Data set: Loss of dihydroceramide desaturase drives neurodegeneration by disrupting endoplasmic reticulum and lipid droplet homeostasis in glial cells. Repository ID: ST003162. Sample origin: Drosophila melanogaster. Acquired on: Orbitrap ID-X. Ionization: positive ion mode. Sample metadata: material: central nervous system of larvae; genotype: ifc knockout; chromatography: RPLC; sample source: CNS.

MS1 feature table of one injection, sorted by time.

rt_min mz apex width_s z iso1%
0.22 660.490 7.2e4 4 - -
0.25 758.570 2.9e5 2 1 45
0.25 251.223 2.8e5 5 1 14
0.25 732.554 2.0e5 2 1 31
0.25 760.585 1.7e5 2 1 33
0.25 262.228 1.6e5 2 1 11
0.25 784.585 1.2e5 2 1 44
0.25 716.523 1.2e5 2 1 37
0.25 756.554 1.1e5 2 1 59
0.25 718.538 1.1e5 2 1 40
0.25 730.538 1.0e5 2 1 30
0.25 531.408 9.0e4 2 1 38
0.25 462.845 8.9e4 2 - -
0.25 744.554 8.6e4 2 1 43
0.25 786.601 8.1e4 2 1 39
0.25 616.463 7.6e4 2 1 32
0.25 704.516 7.3e4 2 - -
0.25 572.437 6.9e4 3 1 33
0.25 528.411 6.8e4 2 1 20
0.25 304.300 6.6e4 26 - -
0.25 576.466 6.3e4 2 - -
0.25 209.165 5.4e4 7 - -
0.25 748.542 5.2e4 3 1 49
0.25 742.539 5.2e4 2 - -
0.25 222.160 4.8e4 7 - -
0.25 484.385 4.6e4 2 - -
0.25 656.401 4.5e4 2 - -
0.25 281.270 4.4e4 11 - -
0.25 782.570 4.4e4 2 - -
0.25 241.202 4.3e4 3 - -
0.25 532.385 4.2e4 2 - -
0.25 792.568 4.2e4 2 1 52
0.25 744.453 4.0e4 2 - -
0.25 788.479 4.0e4 3 - -
0.25 714.507 3.9e4 2 - -
0.25 660.791 3.9e4 3 - -
0.25 502.316 3.9e4 3 - -
0.25 836.594 3.9e4 2 1 34
0.25 256.202 3.9e4 5 - -
0.26 223.192 2.8e5 6 - -
0.26 594.845 2.5e5 13 - -
0.26 405.847 1.8e5 41 - -
0.26 440.863 1.8e5 3 - -
0.26 616.827 1.5e5 3 - -
0.26 460.270 1.3e5 4 1 29
0.26 792.791 1.1e5 3 - -
0.26 332.331 1.0e5 5 1 27
0.26 224.176 9.1e4 5 - -
0.26 638.809 8.0e4 2 - -
0.26 274.976 7.6e4 8 - -
0.26 814.773 7.6e4 3 - -
0.26 448.291 7.0e4 7 1 26
0.26 232.929 6.6e4 8 - -
0.26 282.906 6.4e4 23 - -
0.26 415.212 5.7e4 3 - -
0.26 632.792 5.7e4 19 - -
0.26 234.196 5.6e4 9 - -
0.26 252.207 5.6e4 9 - -
0.26 456.828 5.3e4 9 - -
0.26 221.176 4.3e4 9 - -
0.26 423.857 4.2e4 31 2 57
0.26 304.888 4.0e4 21 - -
0.26 274.274 4.0e4 5 - -
0.26 239.187 4.0e4 11 - -
0.26 770.809 1.9e5 13 - -
0.26 946.773 1.2e5 11 - -
0.26 434.846 9.8e4 29 - -
0.26 1122.736 8.1e4 3 - -
0.26 1144.718 6.0e4 4 - -
0.26 984.720 4.2e4 19 - -
0.27 268.104 9.6e4 34 1 13
0.27 1100.754 7.9e4 28 - -
0.27 1078.772 7.0e4 28 - -
0.27 808.756 5.0e4 28 - -
0.27 1276.718 4.2e4 28 - -
0.28 924.791 1.4e5 30 1 9
0.28 1298.700 4.2e4 4 - -
0.28 1138.702 4.2e4 29 - -
0.29 210.196 1.3e5 8 1 15
0.29 206.165 6.6e4 8 - -
0.29 1254.736 4.1e4 28 - -
0.30 610.810 1.2e5 29 - -
0.30 962.738 6.4e4 29 - -
0.30 277.927 5.0e4 48 - -
0.31 786.774 8.2e4 29 - -
0.31 273.917 5.6e4 12 - -
0.31 273.955 4.9e4 41 - -
0.31 260.152 4.4e4 4 - -
0.31 237.171 4.3e4 6 - -
0.32 293.129 2.2e5 5 1 11
0.32 412.864 2.0e5 31 - -
0.32 279.254 1.6e5 8 1 18
0.32 764.792 1.3e5 29 - -
0.32 771.903 7.4e4 30 - -
0.32 222.029 6.3e4 50 - -
0.32 408.893 6.1e4 29 - -
0.33 236.212 1.5e5 9 1 16
0.33 277.239 7.8e4 9 - -
0.34 588.828 1.9e5 30 - -
0.34 287.200 1.5e5 5 1 15
0.34 742.810 9.0e4 29 - -
0.35 390.882 2.4e5 30 - -
0.36 226.191 2.8e5 7 1 12
0.36 216.126 4.9e4 5 - -
0.39 940.756 6.4e4 30 - -
0.39 566.846 2.4e5 29 - -
0.39 465.904 6.2e4 61 - -
0.44 271.917 9.2e4 8 - -
0.44 431.909 5.0e4 38 - -
0.50 406.855 4.8e4 8 - -
0.56 581.811 2.0e5 62 - -
0.57 925.885 5.4e4 30 - -
0.57 757.775 5.0e4 56 - -
0.59 603.793 5.9e4 59 - -
0.61 198.953 6.4e4 57 - -
0.64 397.993 9.1e4 54 - -
0.64 749.921 8.5e4 28 1 8
0.64 947.867 7.9e4 30 - -
0.64 1123.830 4.9e4 28 - -
0.65 748.827 2.7e5 31 - -
0.65 528.899 2.4e5 30 - -
0.65 704.863 1.6e5 29 - -
0.65 880.827 8.6e4 29 - -
0.65 1056.791 4.0e4 28 - -
0.65 902.809 1.3e5 30 - -
0.65 573.957 6.5e4 30 - -
0.65 969.848 4.7e4 30 - -
0.79 531.408 1.3e5 2 1 34
0.79 758.569 6.6e4 2 - -
1.21 630.071 5.0e4 4 1 20
1.22 608.089 2.3e5 4 1 20
1.22 784.053 6.1e4 4 1 21
1.22 653.147 5.1e4 4 1 22
1.22 666.132 4.8e4 5 1 24
1.23 405.010 6.8e4 5 1 10
1.23 265.196 5.5e4 4 2 28
1.23 1016.044 4.9e4 3 1 29
1.23 862.062 4.4e4 3 - -
1.23 1038.025 4.0e4 3 - -
1.23 529.385 1.1e5 4 1 30
1.23 686.098 4.6e4 6 - -
1.24 221.170 1.7e5 4 2 25
1.24 840.080 1.3e5 3 1 27
1.24 442.336 7.2e4 4 1 14
1.24 315.204 4.7e4 5 2 46
1.24 385.342 4.7e4 5 1 33
1.24 634.947 4.5e4 2 - -
1.25 489.115 6.2e4 4 1 20
1.25 612.965 5.0e4 2 - -
1.25 335.074 3.9e4 3 - -
1.25 437.001 5.9e4 2 - -
1.25 424.306 5.8e4 4 1 27
1.25 260.053 5.5e4 3 - -
1.25 613.159 4.6e4 4 1 28
1.25 306.095 4.1e4 2 - -
1.26 428.037 2.0e5 3 1 13
1.26 768.537 1.5e5 3 1 38
1.26 424.755 1.1e5 3 2 49
1.26 352.063 1.0e5 2 - -
1.26 362.759 1.0e5 3 2 40
1.26 565.325 9.6e4 2 1 31
1.26 345.238 8.2e4 4 1 25
1.26 458.983 7.5e4 2 - -
1.26 406.785 7.4e4 4 2 43
1.26 239.225 6.9e4 2 - -
1.26 364.065 4.8e4 3 - -
1.26 447.068 4.5e4 3 - -
1.26 456.793 4.3e4 3 2 57
1.26 427.095 4.1e4 3 - -
1.27 283.019 2.4e5 2 1 7
1.27 535.351 1.8e5 2 1 27
1.27 349.118 9.7e4 2 - -
1.27 455.348 8.5e4 2 1 27
1.27 418.881 6.8e4 2 - -
1.27 480.965 6.3e4 2 - -
1.27 804.513 6.1e4 2 1 39
1.27 322.212 5.2e4 2 2 36
1.27 250.191 2.4e5 3 2 30
1.27 330.073 2.3e5 4 1 14
1.27 305.001 1.7e5 5 - -
1.27 340.894 1.6e5 2 - -
1.27 496.349 1.5e5 3 1 23
1.27 622.783 1.0e5 2 - -
1.27 424.960 1.0e5 2 - -
1.27 276.217 9.7e4 4 1 14
1.27 460.853 8.0e4 2 - -
1.27 370.052 6.5e4 3 - -
1.27 580.811 5.8e4 1 - -
1.27 217.130 4.9e4 2 - -
1.27 438.871 4.9e4 2 - -
1.27 402.978 4.8e4 2 - -
1.27 216.063 4.5e4 2 - -
1.27 318.912 4.4e4 2 - -
1.27 216.985 4.2e4 3 - -
1.28 362.876 1.7e5 4 - -
1.28 502.825 1.7e5 2 1 17
1.28 524.806 9.4e4 2 - -
1.28 605.023 6.0e4 2 - -
1.28 244.896 5.7e4 4 - -
1.28 238.045 5.7e4 4 - -
1.28 602.793 5.5e4 2 - -
1.29 404.848 2.2e5 3 - -
1.30 485.064 2.5e5 4 1 16
1.30 346.222 2.1e5 5 - -
1.30 462.806 1.1e5 3 - -
1.30 426.830 8.9e4 3 - -
1.30 484.788 8.6e4 3 - -
1.30 266.878 8.3e4 4 - -
1.30 754.707 8.2e4 2 - -
1.30 747.755 6.9e4 2 - -
1.30 602.702 6.5e4 2 - -
1.30 542.747 6.0e4 2 - -
1.30 520.765 5.1e4 3 - -
1.30 506.770 4.8e4 2 - -
1.30 600.705 4.8e4 2 - -
1.30 504.817 4.8e4 3 - -
1.30 544.744 4.6e4 2 - -
1.30 776.578 4.0e4 2 - -
1.31 482.744 2.9e5 4 - -
1.31 576.631 2.5e5 2 - -
1.31 688.554 2.4e5 2 - -
1.31 306.871 2.4e5 5 - -
1.31 424.785 2.4e5 4 - -
1.31 598.661 2.4e5 3 - -
1.31 634.590 2.3e5 2 - -
1.31 692.549 2.1e5 2 - -
1.31 844.442 2.0e5 2 - -
1.31 842.445 2.0e5 2 - -
1.31 540.702 2.0e5 4 - -
1.31 518.673 2.0e5 3 - -
1.31 400.806 2.0e5 4 - -
1.31 656.619 1.9e5 2 - -
1.31 866.424 1.9e5 2 - -
1.31 538.705 1.7e5 3 - -
1.31 600.658 1.6e5 3 - -
1.31 748.510 1.6e5 2 - -
1.31 750.507 1.5e5 2 - -
1.31 352.055 1.5e5 5 - -
1.31 596.664 1.5e5 3 - -
1.31 658.617 1.5e5 3 - -
1.31 540.978 1.5e5 3 - -
1.31 716.575 1.4e5 2 - -
1.31 374.037 1.4e5 5 - -
1.31 654.622 1.4e5 2 - -
1.31 846.439 1.4e5 2 - -
1.31 767.576 1.4e5 2 - -
1.31 538.981 1.3e5 3 - -
1.31 714.578 1.3e5 3 - -
1.31 864.427 1.3e5 2 - -
1.31 765.579 1.3e5 2 - -
1.31 746.513 1.3e5 2 - -
1.31 757.665 1.3e5 1 - -
1.31 770.535 1.2e5 2 - -
1.31 760.624 1.2e5 2 - -
1.31 628.599 1.2e5 2 - -
1.31 769.573 1.2e5 2 - -
1.31 924.383 1.1e5 2 - -
1.31 762.621 1.1e5 2 - -
1.31 906.442 1.1e5 2 - -
1.31 774.530 1.1e5 2 - -
1.31 868.421 1.1e5 2 - -
1.31 862.430 1.1e5 2 - -
1.31 484.741 1.0e5 3 - -
1.31 694.546 1.0e5 2 - -
1.31 948.409 1.0e5 2 - -
1.31 576.679 9.9e4 3 - -
1.31 366.826 9.9e4 5 - -
1.31 542.699 9.9e4 3 - -
1.31 320.866 9.6e4 4 - -
1.31 759.662 9.5e4 2 - -
1.31 904.446 9.4e4 2 - -
1.31 840.448 9.4e4 2 - -
1.31 636.587 9.3e4 2 - -
1.31 764.618 9.3e4 2 - -
1.31 926.380 8.9e4 2 - -
1.31 922.386 8.8e4 2 - -
1.31 980.344 8.6e4 2 - -
1.31 752.504 8.4e4 2 - -
1.31 750.713 8.3e4 2 - -
1.31 384.858 8.2e4 4 - -
1.31 686.557 8.2e4 2 - -
1.31 578.628 8.0e4 2 - -
1.31 950.406 8.0e4 2 - -
1.31 718.572 7.9e4 2 - -
1.31 812.507 7.7e4 1 - -
1.31 543.023 7.5e4 4 - -
1.31 600.981 7.4e4 3 - -
1.31 808.513 7.3e4 2 - -
1.31 926.427 7.3e4 2 - -
1.31 660.661 7.2e4 2 - -
1.31 776.527 7.0e4 2 - -
1.31 810.510 6.9e4 2 - -
1.31 660.613 6.9e4 2 - -
1.31 718.620 6.8e4 2 - -
1.31 928.424 6.8e4 2 - -
1.31 602.654 6.5e4 2 - -
1.31 578.676 6.1e4 2 - -
1.31 740.878 6.1e4 1 - -
1.31 442.816 5.9e4 3 - -
1.31 966.445 5.8e4 1 - -
1.31 224.906 5.6e4 3 - -
1.31 908.440 5.5e4 2 - -
1.31 758.628 5.4e4 1 - -
1.31 658.664 5.3e4 2 - -
1.31 870.418 5.3e4 2 - -
1.31 654.899 5.1e4 2 - -
1.31 968.442 5.1e4 2 - -
1.31 784.487 5.0e4 2 - -
1.31 920.389 5.0e4 2 - -
1.31 786.484 4.8e4 2 - -
1.31 1008.365 4.8e4 2 - -
1.31 680.922 4.7e4 2 - -
1.31 565.005 4.7e4 4 - -
1.31 500.775 4.5e4 2 - -
1.31 1006.368 4.4e4 2 - -
1.31 716.623 4.4e4 2 - -
1.31 682.919 4.1e4 2 - -
1.31 602.979 4.0e4 2 - -
1.31 316.776 2.7e5 3 - -
1.31 258.818 2.6e5 3 - -
1.31 548.611 2.6e5 2 - -
1.31 428.700 2.5e5 2 - -
1.31 312.782 2.4e5 3 - -
1.31 570.640 2.3e5 2 - -
1.31 546.614 2.1e5 2 - -
1.31 342.800 2.0e5 3 - -
1.31 550.608 1.9e5 2 - -
1.31 606.570 1.9e5 2 - -
1.31 782.442 1.9e5 2 - -
1.31 370.741 1.8e5 2 - -
1.31 608.567 1.8e5 2 - -
1.31 780.445 1.7e5 2 - -
1.31 402.803 1.6e5 4 - -
1.31 486.658 1.6e5 2 - -
1.31 460.714 1.6e5 3 - -
1.31 604.572 1.6e5 2 - -
1.31 376.732 1.4e5 2 - -
1.31 344.845 1.4e5 4 - -
1.31 772.532 1.4e5 2 - -
1.31 777.487 1.3e5 2 - -
1.31 784.439 1.3e5 2 - -
1.31 458.765 1.3e5 3 - -
1.31 775.490 1.3e5 2 - -
1.31 300.876 1.2e5 4 - -
1.31 460.762 1.2e5 3 - -
1.31 779.484 1.2e5 2 - -
1.31 494.646 1.1e5 2 - -
1.31 552.605 1.0e5 2 - -
1.31 260.027 1.0e5 5 - -
1.31 982.341 9.6e4 2 - -
1.31 666.525 9.4e4 2 - -
1.31 656.896 9.4e4 2 - -
1.31 318.773 9.2e4 2 - -
1.31 610.564 9.1e4 2 - -
1.31 436.688 9.0e4 2 - -
1.31 284.841 9.0e4 3 - -
1.31 402.756 8.8e4 2 - -
1.31 518.720 8.5e4 2 - -
1.31 848.436 8.5e4 2 - -
1.31 778.448 8.5e4 2 - -
1.31 198.862 8.2e4 3 - -
1.31 786.436 7.2e4 2 - -
1.31 481.023 6.8e4 3 - -
1.31 712.581 6.5e4 2 - -
1.31 516.723 6.3e4 3 - -
1.31 302.873 6.2e4 2 - -
1.31 260.815 6.1e4 2 - -
1.31 658.893 5.9e4 2 - -
1.31 483.020 5.4e4 2 - -
1.31 358.834 5.2e4 2 - -
1.31 520.670 5.1e4 2 - -
1.31 952.404 5.1e4 2 - -
1.31 355.947 5.1e4 4 - -
1.31 476.748 4.5e4 2 - -
1.31 258.865 4.4e4 2 - -
1.31 420.834 4.3e4 3 - -
1.31 426.782 4.3e4 2 - -
1.31 714.854 4.2e4 2 - -
1.31 247.210 4.0e4 3 - -
1.31 520.717 3.9e4 2 - -
1.32 442.722 1.9e5 3 - -
1.32 498.684 1.4e5 3 - -
1.32 558.640 9.7e4 3 - -
1.32 556.643 9.5e4 2 - -
1.32 664.528 8.7e4 2 - -
1.32 322.858 8.2e4 4 - -
1.32 502.678 7.2e4 2 - -
1.32 496.687 6.4e4 2 - -
1.32 668.522 5.3e4 2 - -
1.33 440.725 2.1e5 3 - -
1.33 500.681 1.5e5 3 - -
1.33 438.728 1.1e5 3 - -
1.33 560.637 7.1e4 2 - -
1.33 640.625 6.2e4 2 - -
1.33 380.816 5.7e4 3 - -
1.33 418.746 5.3e4 3 - -
1.33 386.761 4.9e4 2 - -
1.33 508.713 2.3e5 3 - -
1.33 246.206 2.2e5 6 - -
1.33 382.767 2.2e5 3 - -
